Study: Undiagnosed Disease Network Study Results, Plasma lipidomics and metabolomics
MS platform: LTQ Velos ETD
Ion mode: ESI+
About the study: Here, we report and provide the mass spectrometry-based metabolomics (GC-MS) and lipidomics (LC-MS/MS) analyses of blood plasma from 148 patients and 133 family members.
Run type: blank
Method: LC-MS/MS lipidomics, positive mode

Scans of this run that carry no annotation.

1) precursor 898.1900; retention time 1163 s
761.196	6
848.420	5
849.207	34
862.342	11
863.226	100
864.500	4
865.257	15
880.648	18
881.287	45

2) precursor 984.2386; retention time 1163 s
446.100	26
669.381	33
727.126	30
855.577	47
925.359	35
927.042	61
956.161	26
967.689	46
968.398	100
969.629	59

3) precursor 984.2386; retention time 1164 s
503.302	50
551.522	29
637.089	60
711.175	29
899.177	64
925.115	32
933.164	30
949.359	48
965.904	55
966.985	100

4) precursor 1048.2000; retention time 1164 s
909.130	8
996.474	22
997.240	100
1011.985	7
1013.149	41

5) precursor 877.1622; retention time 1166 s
149.045	12
160.975	5
400.988	16
460.953	20
475.008	5
534.972	15
594.931	11
777.920	5
788.892	100
835.734	5

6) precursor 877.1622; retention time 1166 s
577.555	19
603.546	14
757.145	23
771.105	100
787.062	73
789.006	57
845.244	36
858.709	19
859.440	63
860.434	15

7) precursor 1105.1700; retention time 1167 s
460.496	5
483.285	5
631.767	6
923.296	5
1020.032	9
1054.068	50
1059.931	8
1061.589	7
1070.080	100
1087.726	15

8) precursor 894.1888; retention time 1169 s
771.140	19
787.099	42
845.195	15
859.104	35
861.211	6
877.035	100
877.868	5

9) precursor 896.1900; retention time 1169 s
759.246	4
773.157	13
788.462	7
789.187	33
847.216	14
861.156	36
862.997	12
878.013	9
879.103	100

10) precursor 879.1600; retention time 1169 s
771.240	10
773.037	100
787.607	15
788.434	12
789.235	54
791.036	20
847.112	23
860.631	12
861.417	46
862.198	8

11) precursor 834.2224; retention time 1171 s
149.045	8
223.064	31
225.044	18
267.000	14
281.052	40
285.010	33
299.063	33
341.019	24
355.071	100
359.030	22

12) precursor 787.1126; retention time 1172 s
184.030	20
657.472	8
683.047	16
698.597	4
699.396	5
727.497	7
751.630	5
768.831	9
769.634	14
771.188	100

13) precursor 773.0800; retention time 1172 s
147.066	15
149.045	66
221.085	21
460.952	17
461.955	11
462.951	30
594.937	18
595.940	26
596.937	100
610.989	12

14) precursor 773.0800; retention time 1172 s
221.071	5
477.109	5
549.004	9
550.087	8
551.047	26
610.024	5
610.992	33
683.154	8
684.062	13
685.025	100

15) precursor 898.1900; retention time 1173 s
774.282	5
775.100	11
789.147	5
790.214	10
791.174	31
849.174	5
863.128	10
879.679	7
881.052	100
881.883	5

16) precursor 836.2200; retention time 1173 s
223.064	37
225.045	18
281.052	38
285.010	35
299.062	34
341.018	17
355.071	100
356.071	44
357.068	63
359.030	16

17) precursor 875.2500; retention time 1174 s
575.618	68
577.583	29
601.681	63
603.568	26
745.625	30
814.800	37
815.522	36
839.524	42
856.890	57
857.825	100

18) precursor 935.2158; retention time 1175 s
663.614	41
749.456	43
804.449	41
805.519	68
847.139	72
874.455	37
875.512	100
899.698	53
916.667	80
917.663	94

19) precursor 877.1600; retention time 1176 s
577.564	47
603.621	22
689.506	19
771.148	100
787.199	75
789.281	30
817.659	20
845.235	20
858.946	57
859.870	38

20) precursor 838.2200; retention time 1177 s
223.064	30
281.052	27
283.049	29
285.010	32
301.061	27
355.071	58
356.071	50
357.069	100
358.069	38
359.065	25

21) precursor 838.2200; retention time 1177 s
356.186	37
357.083	56
358.140	33
371.093	42
372.092	49
373.112	100
431.071	58
447.116	68
448.135	34
449.126	34

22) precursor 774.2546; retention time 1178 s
149.045	31
281.052	31
285.010	54
286.011	26
341.019	35
342.020	23
355.071	100
356.072	94
359.029	33
360.030	25

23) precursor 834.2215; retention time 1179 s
223.064	29
225.044	13
267.000	11
281.052	35
285.010	30
299.063	33
341.019	21
355.071	100
359.029	20
429.090	8

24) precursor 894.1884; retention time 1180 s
683.109	4
757.060	9
771.179	12
787.059	28
845.182	33
859.235	11
861.302	15
875.793	11
877.077	100

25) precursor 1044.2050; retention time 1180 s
907.195	13
923.272	13
939.262	11
994.214	5
995.330	46
1010.667	40
1011.320	100
1028.858	9
1029.630	4

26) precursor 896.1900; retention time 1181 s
773.242	16
788.686	7
789.330	18
847.228	53
860.263	7
861.351	13
863.320	34
877.731	12
878.677	45
879.307	100

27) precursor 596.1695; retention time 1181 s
149.045	15
221.085	31
239.096	11
267.000	9
281.052	18
285.010	24
299.063	15
355.071	100
400.986	15
415.038	11

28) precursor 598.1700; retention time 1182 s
149.045	24
221.085	35
281.052	17
285.010	25
287.008	16
355.071	67
356.072	44
357.069	100
402.984	17
417.037	15

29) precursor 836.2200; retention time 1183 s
223.064	37
225.044	23
281.051	41
283.047	20
285.010	37
299.063	28
355.071	100
356.072	49
357.069	66
359.029	19

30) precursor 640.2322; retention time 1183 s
237.080	100
283.264	24
311.100	5
311.296	7

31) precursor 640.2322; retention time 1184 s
237.032	100
283.250	15
311.121	19
371.098	13
385.053	7
459.049	5
623.526	5

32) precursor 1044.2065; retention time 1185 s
596.579	6
905.464	7
906.182	20
922.187	27
938.126	35
994.090	37
1008.829	8
1009.574	12
1010.202	100
1028.428	5

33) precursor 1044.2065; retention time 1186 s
905.115	13
921.243	17
937.216	29
962.313	5
984.015	14
993.173	31
1009.039	100
1009.762	6
1010.551	5
1026.961	13

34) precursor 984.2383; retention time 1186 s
407.434	43
490.200	53
638.370	53
711.947	65
728.252	100
855.658	46
933.964	41
949.553	51
967.275	57
969.063	41

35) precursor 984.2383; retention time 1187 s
355.106	56
489.083	35
579.109	38
637.208	37
653.209	46
711.168	76
727.312	100
896.164	54
949.271	95
966.091	41

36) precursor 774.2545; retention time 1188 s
149.045	9
223.064	14
267.000	12
281.052	26
285.010	28
299.063	20
341.019	29
355.071	100
359.029	27
429.090	10

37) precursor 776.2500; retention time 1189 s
281.052	34
285.010	37
299.062	25
341.018	27
343.017	22
355.071	100
356.072	54
357.069	86
359.029	25
361.027	22

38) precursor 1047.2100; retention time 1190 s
908.270	26
918.307	23
924.228	32
940.354	45
962.002	62
986.958	30
996.304	37
1012.206	100
1028.953	28
1029.926	46

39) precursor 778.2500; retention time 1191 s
283.048	23
287.008	28
301.060	20
343.015	26
355.070	41
356.072	39
357.068	100
358.068	35
359.066	33
361.025	24

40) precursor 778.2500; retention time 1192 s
357.179	54
371.104	37
372.143	41
373.148	92
374.086	33
375.104	33
446.158	32
447.128	100
448.178	48
449.116	63

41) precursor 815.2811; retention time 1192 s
103.119	36
183.912	34
184.073	58
265.806	37
409.262	36
411.131	47
483.876	40
656.328	36
796.579	100
797.577	74

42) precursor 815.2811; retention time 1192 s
469.187	32
585.362	34
683.642	28
685.401	77
727.518	31
755.485	78
757.522	30
771.365	34
796.755	37
797.781	100

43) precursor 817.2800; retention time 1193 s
595.090	42
623.213	20
697.127	39
711.166	100
727.194	72
729.154	76
730.056	22
785.327	47
798.715	26
799.609	52

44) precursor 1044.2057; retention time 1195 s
563.407	4
906.219	12
914.576	5
922.269	5
938.279	7
993.316	15
994.281	89
1010.134	100
1026.191	6
1027.635	13

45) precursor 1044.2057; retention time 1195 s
831.193	4
905.186	9
959.635	4
993.228	100
1008.356	16
1009.216	94
1025.921	9
1026.888	7
1028.051	11

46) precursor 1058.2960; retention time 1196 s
267.047	16
281.040	43
355.028	100
356.066	62
429.145	52
430.100	38
503.085	40
504.196	43
1021.983	27
1024.327	19

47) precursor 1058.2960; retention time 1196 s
281.052	24
299.067	9
341.103	15
355.110	100
371.178	23
429.110	72
445.226	11
503.142	68
577.283	11
799.197	11

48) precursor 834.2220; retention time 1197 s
505.220	4
711.050	4
726.979	11
743.315	5
785.181	8
816.088	12
817.201	100

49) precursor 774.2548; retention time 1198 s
149.045	9
223.064	15
225.044	10
267.000	16
281.052	31
285.010	36
299.063	26
341.019	34
355.071	100
359.030	30

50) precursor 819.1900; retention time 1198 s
221.136	7
625.100	18
698.939	39
711.331	6
712.393	26
713.154	100
728.348	13
729.135	56
787.240	45
801.167	47

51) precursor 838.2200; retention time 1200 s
701.195	5
707.392	4
731.156	9
747.372	6
779.760	5
789.396	12
805.429	5
819.477	7
820.598	25
821.277	100

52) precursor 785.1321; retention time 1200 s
147.066	22
149.045	100
184.074	30
221.085	71
225.043	22
239.096	24
281.052	17
400.986	32
534.972	85
608.991	29

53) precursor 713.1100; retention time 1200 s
147.066	18
149.045	76
221.085	40
400.984	11
402.985	19
460.950	13
462.950	25
534.972	22
535.973	28
536.970	100

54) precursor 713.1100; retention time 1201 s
221.115	12
417.140	11
489.173	12
491.212	31
549.172	6
550.087	12
551.154	35
623.169	7
624.138	15
625.105	100

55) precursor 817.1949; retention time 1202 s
548.982	5
609.165	5
623.037	20
697.094	31
710.351	7
711.148	100
727.111	71
785.133	42
799.107	30
801.229	10

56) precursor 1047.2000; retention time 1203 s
571.425	6
894.141	5
907.601	11
982.319	12
996.175	80
1010.251	5
1011.463	20
1012.295	100
1029.697	11
1030.396	9

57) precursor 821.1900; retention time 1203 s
627.127	10
700.262	10
701.213	25
713.407	21
715.036	100
730.291	10
731.248	39
789.123	50
803.440	46
804.857	11

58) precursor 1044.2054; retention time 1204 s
891.423	7
892.187	13
906.250	13
980.347	17
994.111	68
996.223	8
1009.486	31
1010.255	100
1011.990	5
1028.123	15

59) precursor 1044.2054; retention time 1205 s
817.057	5
891.074	18
905.094	18
979.116	30
993.107	58
995.061	6
1008.599	32
1009.233	100
1011.224	5
1027.117	12

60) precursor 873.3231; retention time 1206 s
561.537	21
683.354	21
743.569	35
811.522	24
813.060	46
813.697	21
837.599	25
854.872	41
855.629	100
856.694	53

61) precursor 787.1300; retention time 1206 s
184.027	33
565.200	16
625.079	25
657.385	16
698.070	20
699.124	100
727.364	24
751.616	13
768.628	17
769.594	32

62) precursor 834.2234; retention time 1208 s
431.135	11
504.136	12
505.147	32
711.313	11
727.144	14
742.037	12
743.197	52
785.213	16
816.006	11
817.223	100

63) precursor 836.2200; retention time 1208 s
505.217	9
506.290	9
713.347	7
729.305	14
745.439	18
787.239	18
801.142	6
803.292	7
817.538	6
819.147	100

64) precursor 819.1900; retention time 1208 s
625.187	19
699.298	15
713.120	100
729.206	78
731.289	21
759.640	15
787.232	41
800.640	16
801.557	54
802.663	26

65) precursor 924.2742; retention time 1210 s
149.045	22
163.061	26
223.064	17
281.051	37
285.011	44
299.062	29
341.019	48
355.071	100
359.030	38
371.068	21

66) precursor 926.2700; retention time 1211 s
341.123	23
355.064	59
356.076	30
357.074	45
429.100	100
430.144	58
431.108	87
503.232	13
653.207	16
891.402	19

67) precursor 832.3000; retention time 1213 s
355.083	25
503.181	18
609.092	14
610.026	30
670.140	22
741.279	10
743.103	16
744.062	100
814.711	11
815.701	21

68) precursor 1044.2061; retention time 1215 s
785.629	7
832.166	13
848.145	9
906.099	20
938.074	48
980.166	6
994.217	58
1010.121	100
1026.931	14
1027.993	14

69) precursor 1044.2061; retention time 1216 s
831.206	24
847.061	13
891.233	16
905.233	21
937.153	49
979.282	15
993.230	47
1009.032	100
1025.859	10
1026.938	15

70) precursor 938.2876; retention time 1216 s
149.045	15
237.080	72
267.000	20
281.051	31
285.011	41
299.063	21
341.018	44
355.071	100
359.029	39
429.092	13

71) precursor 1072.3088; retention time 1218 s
355.072	54
356.092	29
371.067	14
429.115	28
430.231	20
445.184	11
503.250	27
504.233	23
1036.810	16
1038.207	100

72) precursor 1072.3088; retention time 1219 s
281.064	21
341.081	18
355.091	88
371.166	24
429.101	66
445.130	20
503.107	56
577.104	23
1036.675	30
1037.364	100

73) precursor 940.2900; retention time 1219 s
355.057	23
356.065	9
357.074	15
371.109	9
429.099	41
430.110	22
431.046	29
889.460	7
891.127	100
905.120	23

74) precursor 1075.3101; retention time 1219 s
355.079	36
356.048	25
357.133	19
429.037	18
430.129	19
431.087	18
504.108	17
505.117	17
1039.556	36
1040.287	100

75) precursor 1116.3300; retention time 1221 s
764.439	45
782.714	53
894.369	39
895.320	46
1001.958	35
1028.212	100
1056.318	46
1097.588	73
1098.940	50
1100.968	76

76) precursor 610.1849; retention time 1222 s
149.045	15
221.085	30
239.096	10
267.000	9
281.052	18
285.010	23
299.063	15
355.071	100
400.986	15
415.038	10

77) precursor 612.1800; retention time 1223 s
149.045	25
221.085	37
281.052	20
285.010	25
287.007	17
299.062	15
355.071	73
356.072	55
357.069	100
402.984	18

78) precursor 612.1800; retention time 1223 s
221.119	5
281.087	5
355.188	81
356.148	73
357.076	100
371.127	4
373.133	5
579.207	8
595.171	5

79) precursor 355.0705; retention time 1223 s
267.035	100
269.003	9
285.020	41
339.014	9
355.067	49

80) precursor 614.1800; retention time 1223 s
149.045	22
221.085	23
223.082	25
283.049	18
287.008	23
355.071	24
356.072	42
357.069	100
358.069	63
359.067	47

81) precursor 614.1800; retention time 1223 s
283.077	6
355.185	27
356.197	48
357.129	100
358.086	71
359.043	42
373.103	5
580.183	7
581.147	8
596.151	5

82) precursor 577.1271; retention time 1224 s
149.045	67
221.085	100
239.096	37
281.052	48
285.011	28
299.062	35
344.979	19
355.071	63
400.986	51
415.038	20

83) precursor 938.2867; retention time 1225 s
149.045	19
225.043	14
237.080	77
267.002	15
281.052	29
285.010	41
299.062	32
341.019	49
355.071	100
359.030	45

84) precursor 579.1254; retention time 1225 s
221.076	76
223.108	33
281.159	30
283.061	22
355.155	36
356.184	32
357.132	100
416.122	21
417.161	50
491.169	43

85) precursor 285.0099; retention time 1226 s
102.025	35
200.871	33
231.055	32
249.848	35
268.980	50
270.022	33
285.008	100

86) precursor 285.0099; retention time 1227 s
157.068	8
165.114	5
167.044	10
225.127	7
238.168	5
243.215	10
266.255	9
267.185	22
268.995	100

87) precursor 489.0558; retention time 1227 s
147.066	4
149.045	19
400.986	100
418.997	35
489.056	6

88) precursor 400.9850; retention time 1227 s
199.170	24
299.229	32
300.213	100
301.287	16
311.331	82
312.273	16
365.409	8
382.323	12
383.411	26
386.084	36

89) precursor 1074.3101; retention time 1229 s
355.126	45
356.104	16
371.192	14
429.190	13
431.206	27
503.129	16
504.195	14
505.208	15
1037.848	12
1039.281	100

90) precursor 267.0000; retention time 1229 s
250.968	1
251.977	1
267.000	100

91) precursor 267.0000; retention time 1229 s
169.133	55
203.244	10
207.224	31
209.239	23
211.137	11
225.262	26
231.149	25
248.106	14
249.189	100
250.972	13

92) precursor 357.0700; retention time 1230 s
267.034	25
268.039	34
269.012	100
270.041	5
271.081	10
285.016	12
286.067	7
286.989	33
341.139	13

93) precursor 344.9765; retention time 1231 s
255.256	77
263.098	28
271.159	30
283.354	32
285.259	42
287.128	60
303.968	37
309.231	100
317.339	33
328.191	72

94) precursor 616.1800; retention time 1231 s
151.042	17
223.081	32
287.007	23
289.004	17
357.069	58
358.069	57
359.067	100
360.066	37
361.065	26
404.982	16

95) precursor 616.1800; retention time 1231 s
355.113	5
356.139	13
357.117	48
358.115	63
359.096	100
360.093	36
361.098	30
375.178	5
583.191	14
599.246	6

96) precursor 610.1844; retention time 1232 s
149.045	15
221.085	29
239.096	10
267.000	9
281.052	18
285.010	23
299.063	15
355.071	100
400.986	15
415.038	11

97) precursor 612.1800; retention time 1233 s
149.045	24
221.085	39
281.052	18
285.010	24
287.007	15
299.062	15
355.071	69
356.072	50
357.069	100
402.983	19

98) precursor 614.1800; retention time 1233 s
149.045	24
221.085	25
223.081	24
283.049	18
287.007	22
355.071	21
356.072	31
357.069	100
358.069	48
359.066	55

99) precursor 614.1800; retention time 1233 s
283.122	5
355.103	23
356.123	32
357.094	100
358.089	52
359.086	59
373.110	5
375.138	4
581.164	11
597.125	8

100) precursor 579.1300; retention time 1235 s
221.127	44
223.190	42
283.131	38
355.224	50
357.112	100
417.174	63
491.259	82
518.944	45
561.456	60
570.125	36

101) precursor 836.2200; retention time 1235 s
713.075	5
729.043	16
787.127	6
801.313	14
803.056	5
818.390	29
819.211	100

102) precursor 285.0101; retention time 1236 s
90.124	28
154.121	100
160.977	26
222.037	21
230.929	18
268.068	19

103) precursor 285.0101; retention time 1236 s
123.054	13
197.114	17
223.058	17
225.187	35
239.267	21
243.290	19
249.270	15
266.007	13
267.202	100
269.083	43

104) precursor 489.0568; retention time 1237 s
149.045	20
317.107	6
335.116	7
400.986	100
418.997	35

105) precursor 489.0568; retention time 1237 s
317.196	7
327.384	10
377.160	11
400.990	100
419.123	7
429.289	6
453.429	6
471.435	35
472.394	9
480.886	8

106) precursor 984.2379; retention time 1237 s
712.313	31
798.355	31
823.014	23
833.245	25
837.695	23
922.343	26
933.286	71
949.330	100
966.407	33
967.087	30

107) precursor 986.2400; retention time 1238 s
644.643	31
879.308	31
897.293	30
901.190	34
913.796	38
950.555	36
951.354	64
956.258	51
967.869	100
969.055	88

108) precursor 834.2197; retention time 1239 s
281.093	7
355.044	18
371.094	22
429.069	16
445.097	28
727.214	9
785.185	10
799.152	22
801.158	9
817.105	100

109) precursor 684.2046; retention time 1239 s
147.066	26
149.045	97
221.085	100
225.044	38
239.095	31
341.019	49
355.071	30
359.029	39
400.986	61
475.006	31

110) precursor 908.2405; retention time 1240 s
223.064	30
225.044	19
281.052	42
282.053	21
285.010	40
299.063	33
341.019	37
355.071	100
356.072	60
359.029	33

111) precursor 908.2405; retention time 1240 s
223.064	26
225.044	14
267.000	12
281.052	34
285.010	29
299.063	30
341.019	33
355.071	100
359.030	30
429.090	13

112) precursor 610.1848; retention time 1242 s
149.045	15
221.085	29
239.096	11
267.000	9
281.052	18
285.011	23
299.063	16
355.071	100
400.986	15
415.038	10

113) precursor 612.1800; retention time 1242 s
149.045	22
221.085	35
223.082	16
281.052	18
285.010	23
287.007	18
355.071	70
356.072	48
357.069	100
402.984	18

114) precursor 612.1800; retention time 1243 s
221.122	4
281.138	4
283.194	5
355.114	63
356.092	47
357.086	100
371.219	6
373.158	6
579.149	8
595.327	7

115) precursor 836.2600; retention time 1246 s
355.085	80
357.088	59
371.140	75
372.156	44
373.126	52
431.091	54
445.101	53
446.171	50
447.144	79
819.365	100

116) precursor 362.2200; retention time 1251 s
99.058	14
101.073	10
115.063	9
123.131	9
132.097	14
157.142	13
301.992	10
327.295	12
344.249	33
345.162	100

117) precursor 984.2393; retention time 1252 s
567.286	14
755.393	15
855.588	23
924.417	14
925.603	35
934.511	27
941.448	19
950.373	100
966.944	36
967.936	35

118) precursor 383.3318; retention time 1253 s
157.121	3
251.185	2
253.137	4
295.139	5
323.207	6
325.239	3
327.224	2
337.322	3
365.244	28
383.332	100
